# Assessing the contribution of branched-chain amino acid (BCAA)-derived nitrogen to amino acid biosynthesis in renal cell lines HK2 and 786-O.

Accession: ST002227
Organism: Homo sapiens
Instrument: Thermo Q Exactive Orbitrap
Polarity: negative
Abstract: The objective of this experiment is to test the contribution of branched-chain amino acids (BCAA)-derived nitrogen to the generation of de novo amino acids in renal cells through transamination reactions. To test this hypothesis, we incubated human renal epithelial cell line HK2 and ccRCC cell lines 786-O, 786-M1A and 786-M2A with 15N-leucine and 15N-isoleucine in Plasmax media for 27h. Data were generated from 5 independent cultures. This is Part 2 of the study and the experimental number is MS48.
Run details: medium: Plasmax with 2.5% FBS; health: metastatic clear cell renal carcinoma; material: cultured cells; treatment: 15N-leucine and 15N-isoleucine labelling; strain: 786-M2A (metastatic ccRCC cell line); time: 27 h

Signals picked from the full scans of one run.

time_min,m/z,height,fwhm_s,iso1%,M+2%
16.30,96.960,9.3e4,23,-,-
16.30,322.862,5.4e4,63,-,-
16.32,156.943,6.9e5,8,-,-
16.34,93.001,2.5e5,231,-,-
16.34,76.970,2.3e5,16,-,-
16.37,123.902,5.2e5,9,-,-
16.37,80.917,2.3e5,35,-,-
16.45,80.012,2.2e5,22,-,-
16.45,151.040,1.1e5,58,-,-
16.45,83.036,5.5e4,182,-,-
16.47,156.943,7.2e5,9,-,-
16.47,76.970,1.9e5,5,-,-
16.52,115.003,9.3e4,40,-,-
16.54,123.902,5.2e5,8,-,-
16.56,125.900,1.8e5,9,-,-
16.58,95.980,3.2e5,46,-,-
16.58,76.970,1.9e5,7,-,-
16.60,156.943,7.6e5,8,-,-
16.60,96.009,1.9e5,85,-,-
16.60,78.959,1.5e5,31,-,-
16.65,80.917,2.3e5,16,-,-
16.67,126.905,7.9e4,223,-,-
16.73,123.902,5.2e5,9,-,-
16.75,76.970,2.0e5,21,-,-
16.75,99.926,1.0e5,51,-,-
16.77,156.943,7.6e5,10,-,-
16.77,121.029,6.2e5,5,-,-
16.77,115.040,2.1e5,37,-,-
16.80,146.966,7.5e5,66,-,-
16.80,94.993,7.4e5,36,-,-
16.82,96.960,1.1e5,46,-,-
16.82,255.900,6.0e4,31,-,-
16.86,121.029,6.3e5,5,-,-
16.86,281.150,1.3e5,215,-,-
16.86,308.882,7.2e4,50,-,-
16.86,190.918,6.0e4,126,-,-
16.88,172.970,8.4e4,113,-,-
16.88,115.003,8.1e4,31,-,-
16.92,123.902,5.2e5,13,-,-
16.94,121.029,6.5e5,8,-,-
16.94,115.040,2.1e5,18,-,-
16.94,341.868,6.6e4,48,-,-
16.97,125.900,2.0e5,33,-,-
17.03,94.964,1.0e5,214,-,-
17.05,137.035,6.1e4,90,-,-
17.07,95.980,2.5e5,13,-,-
17.07,76.970,1.9e5,23,-,-
17.07,78.959,1.4e5,19,-,-
17.10,123.902,5.2e5,9,-,-
17.10,78.919,1.7e5,14,-,-
17.12,80.917,2.1e5,17,-,-
17.12,87.009,1.2e5,85,-,-
17.14,80.012,3.3e5,41,-,-
17.14,95.980,2.9e5,27,-,-
17.14,115.040,2.4e5,19,-,-
17.14,89.024,2.3e5,46,-,-
17.14,134.961,2.1e5,228,-,-
17.16,118.009,9.3e4,82,-,-
17.16,160.949,7.5e4,42,-,-
17.16,120.045,6.3e4,216,-,-
17.18,361.864,5.9e4,31,-,-
17.18,244.170,5.3e4,8,-,-
17.20,94.993,8.3e5,22,-,-
17.20,122.967,5.9e5,18,-,-
17.20,447.832,5.3e4,22,-,-
17.22,140.978,6.3e5,10,-,-
17.25,101.981,2.4e5,34,-,-
17.25,120.972,1.8e5,114,-,-
17.25,115.003,7.9e4,9,-,-
17.27,167.851,3.6e5,135,-,-
17.27,171.847,1.7e5,96,-,-
17.29,123.902,6.5e5,15,-,-
17.29,169.849,5.3e5,132,-,-
17.29,125.900,2.4e5,11,-,-
17.29,629.783,6.1e4,4,-,-
17.31,101.024,2.1e5,107,-,-
17.31,118.951,1.7e5,24,-,-
17.31,134.985,1.1e5,15,-,-
17.31,180.952,7.7e4,13,-,-
17.31,200.932,7.5e4,11,-,-
17.31,160.849,6.2e4,10,-,-
17.31,130.964,5.7e4,13,-,-
17.33,107.934,5.3e5,109,-,-
17.33,96.977,2.8e5,67,-,-
17.33,145.123,2.1e5,70,-,-
17.33,194.868,1.6e5,143,-,-
17.33,100.974,7.1e4,4,-,-
17.33,205.935,5.7e4,8,-,-
17.35,140.965,2.7e5,13,-,-
17.35,129.055,2.3e5,404,-,-
17.37,158.944,4.7e5,13,-,-
17.37,196.935,3.1e5,15,-,-
17.37,246.929,2.5e5,11,-,-
17.37,200.957,2.5e5,9,-,-
17.37,180.958,2.1e5,19,-,-
17.39,224.915,4.5e5,29,-,-
17.39,100.975,2.2e5,5,-,-
17.39,306.921,2.0e5,6,-,-
17.39,258.909,1.2e5,9,-,-
17.41,394.850,7.9e5,16,-,-
17.41,288.886,2.7e5,13,-,-
17.41,306.897,2.2e5,20,-,-
17.43,84.990,8.5e5,13,-,-
17.43,162.938,5.4e5,9,-,-
17.43,228.895,4.2e5,11,-,-
17.43,188.932,3.6e5,18,-,-
17.43,330.880,3.6e5,15,-,-
17.43,100.976,3.5e5,21,-,-
17.43,500.815,3.3e5,10,-,-
17.43,228.969,2.4e5,9,-,-
17.43,188.912,2.3e5,16,-,-
17.43,122.962,2.2e5,9,-,-
17.43,334.830,2.1e5,13,-,-
17.43,294.853,2.0e5,18,-,-
17.43,166.950,1.9e5,13,-,-
17.43,354.924,1.9e5,17,-,-
17.43,81.015,1.9e5,23,-,-
17.43,162.972,1.8e5,8,-,-
17.43,122.953,1.1e5,18,-,-
17.43,332.900,9.9e4,9,-,-
17.46,82.974,6.5e5,10,-,-
17.46,621.814,5.7e5,10,-,-
17.46,230.947,4.2e5,17,-,-
17.46,556.805,3.0e5,13,-,-
17.46,315.401,2.8e5,6,-,-
17.46,359.891,2.6e5,11,-,-
17.46,372.893,2.2e5,15,-,-
17.46,715.753,2.2e5,13,-,-
17.46,162.944,1.8e5,17,-,-
17.46,80.010,1.3e5,19,-,-
17.48,150.962,8.4e5,20,-,-
17.48,408.883,6.5e5,10,-,-
17.48,100.989,5.5e5,23,-,-
17.48,450.841,4.7e5,13,-,-
17.48,522.862,4.0e5,11,-,-
17.48,574.818,4.0e5,9,-,-
17.48,576.801,3.9e5,8,-,-
17.48,739.258,3.2e5,6,-,-
17.48,138.998,3.1e5,9,-,-
17.48,227.947,3.0e5,8,-,-
17.48,244.963,3.0e5,9,-,-
17.48,290.932,2.6e5,10,-,-
17.48,180.926,2.5e5,10,-,-
17.48,363.885,2.5e5,14,-,-
17.48,199.955,1.4e5,17,-,-
17.48,169.968,9.6e4,22,-,-
17.50,237.932,8.7e5,20,-,-
17.50,417.856,7.0e5,9,-,-
17.50,311.891,6.9e5,17,-,-
17.50,560.315,6.2e5,10,85,-
17.50,434.843,6.1e5,22,-,-
17.50,696.778,6.1e5,11,-,-
17.50,164.977,5.6e5,19,-,-
17.50,397.860,5.6e5,17,-,-
17.50,383.888,5.5e5,5,-,-
17.50,388.887,5.4e5,9,-,-
17.50,211.952,5.2e5,14,-,-
17.50,555.824,4.8e5,6,-,-
17.50,663.805,4.5e5,9,-,-
17.50,633.293,4.4e5,11,80,-
17.50,266.929,3.4e5,14,-,-
17.50,399.884,2.9e5,6,-,-
17.50,100.219,2.5e5,9,-,-
17.50,83.726,1.4e5,15,-,-
17.50,219.180,1.3e5,13,-,-
17.50,420.863,1.2e5,11,-,-
17.50,286.890,1.1e5,10,-,-
17.50,323.883,9.4e4,9,-,-
17.52,489.853,8.4e5,10,-,-
17.52,295.405,7.6e5,13,-,-
17.52,613.297,7.2e5,11,-,-
17.52,707.770,5.9e5,9,-,-
17.52,99.006,5.7e5,17,-,-
17.52,719.262,5.4e5,11,132,-
17.52,643.796,5.0e5,10,-,-
17.52,462.867,5.0e5,13,-,-
17.52,436.844,4.9e5,11,-,-
17.52,431.867,4.5e5,10,-,-
17.52,183.983,4.3e5,11,-,-
17.52,270.928,4.0e5,18,-,-
17.52,187.955,4.0e5,19,-,-
17.52,264.908,3.7e5,22,-,-
17.52,674.796,3.6e5,10,-,-
17.52,523.818,3.3e5,9,-,-
17.52,293.919,3.3e5,9,-,-
17.52,381.879,3.2e5,8,-,-
17.52,355.901,2.9e5,9,-,-
17.52,253.927,2.7e5,13,-,-
17.52,606.781,2.6e5,6,-,-
17.52,390.379,1.4e5,10,-,-
17.54,228.922,8.4e5,18,-,-
17.54,100.001,7.9e5,17,-,-
17.54,568.831,7.5e5,13,-,-
17.54,686.276,6.0e5,10,78,-
17.54,588.834,3.3e5,13,-,-
17.54,128.980,3.1e5,9,-,-
17.54,495.840,3.0e5,10,-,-
17.54,652.815,2.8e5,11,-,-
17.54,142.996,2.6e5,12,-,-
17.54,683.439,2.4e5,8,-,-
